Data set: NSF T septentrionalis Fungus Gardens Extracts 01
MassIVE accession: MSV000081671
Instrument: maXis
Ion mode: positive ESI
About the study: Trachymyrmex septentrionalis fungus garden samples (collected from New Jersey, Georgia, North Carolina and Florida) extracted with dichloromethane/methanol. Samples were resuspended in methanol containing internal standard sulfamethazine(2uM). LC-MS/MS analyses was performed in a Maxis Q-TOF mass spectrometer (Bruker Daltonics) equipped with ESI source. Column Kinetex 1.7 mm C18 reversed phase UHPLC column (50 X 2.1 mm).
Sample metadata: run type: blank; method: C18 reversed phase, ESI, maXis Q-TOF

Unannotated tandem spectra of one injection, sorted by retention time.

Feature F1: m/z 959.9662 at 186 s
959.9688:13 957.9946:100 940.7302:10 902.8433:9 840.9896:10 832.9714:9 807.9614:12 804.1265:10 742.9634:7 713.8171:8 706.7881:11 687.9931:8 614.8852:12 572.8542:9 569.3752:10 568.8835:8 550.9542:9 548.9540:8 512.9952:8 480.9829:12 271.1537:18 210.0486:9

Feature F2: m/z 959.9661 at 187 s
957.9931:100 915.9562:7 888.3151:6 880.8882:6 842.1927:7 809.5122:11 781.7864:11 764.9343:9 708.8057:6 679.0660:11 666.8522:7 664.8914:6 658.6249:6 627.4347:11 607.1819:6 602.6693:7 540.8956:10 501.9626:6 463.1194:6 453.9109:7 419.1942:9 387.9774:10

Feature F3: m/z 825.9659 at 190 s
825.9609:100 822.0038:8 800.0500:4 786.3665:4 783.9119:10 739.3762:4 739.2374:3 669.8114:4 621.5191:7 603.0420:3 556.0606:5 540.9365:4 538.9316:3 516.1519:3 514.1990:3 513.1132:3 475.9391:3 469.9442:4 457.2223:3 447.0186:4 400.0509:3 357.9020:4

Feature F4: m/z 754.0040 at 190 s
714.9701:12 713.9532:41 712.9632:19 711.9565:100 711.6465:6 700.3111:7 626.9534:7 624.0349:6 613.8494:9 612.9785:7 596.9246:6 579.7184:9 577.2850:6 559.9583:7 540.9836:6 508.9508:7 496.4992:6 485.8450:6 481.1445:7 370.7444:9 353.9118:6 321.1274:7

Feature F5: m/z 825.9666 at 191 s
825.9667:100 822.0297:4 785.9181:7 783.9311:15 735.2228:5 697.9510:6 695.9795:4 693.9332:5 679.1543:5 645.9366:3 640.9779:5 625.0914:3 622.7929:4 621.0366:4 616.3666:4 588.9675:5 588.0586:4 587.8300:4 531.8812:4 477.9236:4 442.8668:4 437.6719:4

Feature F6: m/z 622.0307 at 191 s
622.0356:100 619.8978:6 589.1211:7 550.8826:6 540.0064:33 539.9088:6 483.2263:7 477.9897:8 461.0073:6 442.1128:8 428.9888:7 424.4805:9 423.0737:7 411.9692:9 411.0851:7 386.9852:6 340.9916:6 335.9626:12 330.9684:5 297.0494:5 292.9770:5 288.9783:8

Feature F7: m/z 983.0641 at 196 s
961.9683:11 923.0137:26 922.0089:100 844.8151:12 795.1244:11 772.9370:10 730.9113:10 685.6674:11 667.9268:10 642.8246:12 631.0366:15 616.9191:9 600.8375:9 589.0331:14 580.9823:13 507.9904:11 459.4431:13 450.9808:9 279.1142:13 273.1597:13 250.1773:14 221.0815:14

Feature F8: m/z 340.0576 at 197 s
340.0584:100 326.0187:6 323.2243:12 322.2171:5 313.0571:6 298.3109:6 295.1952:9 284.1435:10 282.1932:7 271.2108:5 262.9185:8 261.0205:9 247.0865:6 239.0127:6 238.0458:7 233.0724:10 225.0392:6 197.0456:8 174.1386:8

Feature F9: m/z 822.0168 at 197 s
822.0215:100 792.0242:19 772.4217:15 753.4073:14 742.7584:17 670.6636:21 622.5090:14 604.0629:19 591.9171:17 589.0525:13 574.0068:14 566.8279:26 555.2424:16 513.1141:16 499.1884:19 490.4268:16 461.0053:26 389.9902:17 379.3367:28 293.0353:17 210.0301:23 191.0810:24

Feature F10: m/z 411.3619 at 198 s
411.3628:100 395.3726:26 371.2512:11 369.3219:11 361.2098:13 359.2370:15 359.1914:11 325.7962:11 298.8941:12 297.2564:11 290.9388:16 289.2778:12 255.2136:26 247.0705:13 245.2238:13 225.0171:16 219.0188:20 199.1594:17 188.8292:11 183.0252:14 177.1603:15 169.0176:16

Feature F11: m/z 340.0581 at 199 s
340.0585:100 331.2165:9 320.3450:4 282.1925:7 280.8395:8 279.1803:7 264.1610:11 230.1081:6 227.1788:8 226.0443:9 191.0809:13 188.9907:5

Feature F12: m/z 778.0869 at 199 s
742.3555:12 716.1904:13 694.9846:16 693.9950:100 691.1205:12 665.8168:13 560.1616:10 560.1121:12 559.0272:17 547.8252:12 545.0499:12 537.1243:10 528.3964:13 525.1805:12 483.0008:15 461.0145:14 407.0232:11 398.9612:11 301.1594:12 287.0378:15 257.2389:18 245.0990:11

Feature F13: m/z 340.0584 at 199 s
340.0584:100 331.0870:8 326.0234:7 313.2047:11 243.1454:14 242.9964:5 239.1022:12 233.0688:12 229.0709:13 226.0443:13 222.1720:14 219.0905:10 215.1502:9 209.0910:10 197.0477:9 190.9191:12

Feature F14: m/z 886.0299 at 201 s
845.1442:7 843.9863:100 826.9011:8 826.1728:6 792.0375:8 790.9080:6 771.9244:7 752.2740:9 707.8185:7 703.0992:6 698.0969:13 654.0072:6 653.1668:6 649.8788:6 614.5547:8 611.0717:7 579.4431:6 482.9802:8 432.0606:7 401.0361:7 372.1472:11 308.0437:7

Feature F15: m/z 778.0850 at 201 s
734.7770:8 694.9840:42 693.9888:100 679.0316:8 630.9489:9 630.8843:12 559.0011:10 543.9263:9 536.1307:12 491.0262:11 455.9005:8 446.1492:10 446.0455:8 443.7801:10 428.2428:10 391.2205:9 389.0752:15 363.9684:10 356.9977:9 286.9400:13 244.9266:10 229.1549:8

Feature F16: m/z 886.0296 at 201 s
880.3519:11 870.0256:10 844.9800:9 843.9793:100 745.0294:10 725.6873:10 719.0927:11 674.1228:13 669.9816:16 662.9211:10 653.2997:8 630.0128:17 629.9698:11 626.1531:12 626.0574:9 567.0732:10 541.3331:9 535.0829:14 535.0169:9 454.8789:8 361.1675:11 339.3002:11

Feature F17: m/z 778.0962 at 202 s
733.9301:8 715.2491:8 695.9893:11 694.9899:37 694.0678:8 693.9881:100 613.1341:12 608.2312:7 573.0497:9 572.9937:8 561.9637:9 535.9122:11 529.0671:11 517.8058:8 475.9102:8 385.9486:8 346.8435:11 317.9579:11 299.0638:8 287.9637:9 281.2548:8 253.0532:9

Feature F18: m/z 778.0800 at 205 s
696.0132:18 695.9891:18 694.9822:16 693.9901:100 626.0651:13 584.8523:11 521.0455:11 507.0742:11 501.4918:17 492.9798:10 467.9643:11 447.0244:11 418.9532:12 414.1590:11 413.1092:15 359.2458:10 353.1229:15 352.9660:12 344.9679:13 287.0090:13 286.9373:16 277.0915:11

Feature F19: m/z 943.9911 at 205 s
943.9947:100 902.0439:10 853.9955:9 796.6954:12 781.0283:8 768.4152:11 756.5621:7 704.9689:10 677.1235:11 671.2079:14 666.7896:9 644.6622:8 626.9482:10 619.0087:9 598.9702:12 585.9309:8 571.7621:10 533.5109:15 527.0159:12 526.4014:9 431.1270:10 351.0458:9

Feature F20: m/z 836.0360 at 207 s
836.0245:42 808.9947:15 807.9952:100 785.0665:14 742.3862:17 696.9271:14 691.3034:15 672.2777:12 658.9387:14 644.7916:12 612.8076:12 566.0478:14 535.0311:12 513.1580:12 493.0357:12 474.9370:18 447.1033:16 373.1006:15 355.2633:12 323.0802:14 271.0357:19 227.0211:17

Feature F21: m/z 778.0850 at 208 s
747.9436:8 736.0367:8 735.9404:12 694.9866:29 693.9908:100 617.1085:9 581.1074:9 543.0266:10 528.2960:11 508.0717:11 502.9984:13 502.0875:10 493.1376:8 463.8791:10 446.9274:10 384.1965:11 365.2194:8 364.0118:15 360.8713:8 298.1046:9 293.0611:9 271.0582:11

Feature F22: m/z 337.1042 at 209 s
335.2255:39 317.0943:46 303.2774:63 285.3068:54 285.0188:64 278.1848:64 273.1595:43 268.3164:56 267.2104:66 257.0714:57 251.9905:59 247.0664:25 230.0734:59 211.0589:43 197.0536:100

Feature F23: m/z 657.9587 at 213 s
640.1199:13 617.9134:100 616.9052:17 615.9173:65 613.9909:12 577.5126:11 575.1227:16 536.1436:13 515.0594:12 510.0994:12 501.8919:13 500.5278:11 485.8887:12 483.1043:15 443.8544:12 421.1545:12 394.9046:12 369.8813:12 351.8692:14 336.0151:15 325.0541:11 248.9735:12

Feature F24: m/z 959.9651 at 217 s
957.9937:100 915.9437:7 840.5031:6 833.0224:8 832.8210:8 827.7572:6 747.0320:6 721.1373:7 716.7985:6 700.9004:6 687.8525:6 671.8528:7 668.8933:9 667.3594:9 659.8153:6 593.1803:8 574.1541:11 518.0519:6 516.0520:6 478.9627:8 340.7939:8 197.1006:6

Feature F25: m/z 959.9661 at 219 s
957.9869:100 949.9755:15 917.0394:9 902.4355:8 795.4412:8 789.9083:8 767.8848:7 760.7093:8 759.9221:9 732.7750:8 729.5251:8 720.6862:7 716.9847:7 680.8713:7 679.3173:13 650.0505:6 632.8083:7 623.0606:14 605.3331:6 538.8660:7 488.0938:11 325.1519:9

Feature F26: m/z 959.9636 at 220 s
958.1885:11 957.9989:100 915.9675:8 766.0530:9 751.2877:9 744.8688:8 736.1604:9 692.0835:9 564.7904:7 552.8318:9 531.8313:10 488.9546:8 452.0799:10 451.0926:8 450.8990:9 417.0362:9 415.0244:8 402.0779:8 380.0607:10 374.8253:8 331.9220:10 279.0172:12

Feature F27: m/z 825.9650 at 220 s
825.9682:100 822.0106:5 783.9195:12 694.9482:5 688.1743:4 680.9808:4 669.1770:4 668.8455:5 648.9549:5 591.7068:4 588.8820:4 560.9492:4 552.2135:4 548.0831:4 542.9629:4 485.9015:4 475.1873:4 462.1465:4 454.9858:5 433.0755:4 293.0357:6 225.0961:6

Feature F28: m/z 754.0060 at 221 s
714.9516:9 713.9553:48 712.9731:38 711.9569:100 708.8563:9 635.9628:6 603.9933:6 599.9399:6 583.0496:5 579.0326:6 575.1175:5 560.9012:7 559.9380:5 529.1161:5 451.1759:6 402.7761:7 402.0246:7 398.9131:5 375.9473:5 342.8743:5 318.9198:5 267.1238:7

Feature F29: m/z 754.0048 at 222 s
741.7429:4 713.9558:39 712.9567:15 711.9537:100 679.9614:7 660.1150:4 621.9745:5 595.9434:4 581.9610:4 579.9427:6 566.3225:4 537.9791:4 487.9286:4 481.2760:5 476.2895:5 457.1367:5 445.0712:4 428.9727:6 373.2078:5 364.9345:4 337.0583:4 261.1582:4

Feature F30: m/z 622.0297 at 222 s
622.0287:100 603.4150:6 574.2275:5 558.0291:6 557.1666:5 540.0272:14 539.9912:7 477.9875:7 472.9129:6 468.9344:6 459.0886:6 439.9662:6 413.2217:8 393.9879:6 386.2695:7 371.2096:7 366.2010:6 365.0034:7 355.0588:6 344.0612:5 251.0254:7 237.0783:6
